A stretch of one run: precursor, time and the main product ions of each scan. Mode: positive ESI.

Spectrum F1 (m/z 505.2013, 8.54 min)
505.2002 999
240.9552 556
355.1907 239
258.9655 227
337.1814 207
449.1747 140
431.1649 126
202.9395 84
487.1938 80
337.3780 76
335.1628 41
281.2071 35
441.1576 35
110.1458 32
70.0970 26
67.9200 26

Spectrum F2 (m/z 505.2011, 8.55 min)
505.2002 999
240.9553 585
258.9658 292
355.1902 205
337.1808 200
449.1738 170
337.4134 151
337.3717 87
431.1656 87
202.9402 85
487.1871 76
343.1550 43
306.2672 43
105.1044 31

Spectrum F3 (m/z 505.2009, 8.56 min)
505.2002 999
240.9554 565
258.9657 265
355.1927 259
337.1829 219
337.4033 152
449.1746 122
431.1624 116
202.9403 84
337.3630 77
487.1944 51
314.9928 46
371.0878 44

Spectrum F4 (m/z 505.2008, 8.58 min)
505.2013 999
240.9553 623
258.9662 252
337.1828 214
449.1732 193
355.1925 174
487.1851 141
337.4201 140
337.3799 115
431.1655 103
202.9396 78
100.0550 59
290.8461 55
267.1145 51
92.8589 50
246.9148 48
384.4228 47
50.0509 34

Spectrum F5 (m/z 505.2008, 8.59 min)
505.1998 999
240.9555 574
449.1736 204
355.1922 190
337.4177 189
258.9658 183
337.1814 124
202.9397 111
337.3765 103
431.1616 94
487.1883 69
453.9725 64
143.9067 58
427.8455 57
459.3162 57
335.1660 56
301.6895 55
369.8633 54
399.1321 54

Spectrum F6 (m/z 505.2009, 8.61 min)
505.1999 999
240.9546 440
258.9655 251
355.1921 223
431.1623 201
337.1823 181
449.1753 157
202.9412 81
375.1013 69
184.0408 61

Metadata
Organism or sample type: Ficus carica
Instrument: Orbitrap Fusion
Setting: botanical garden, adult live plants
Material: stem
Project: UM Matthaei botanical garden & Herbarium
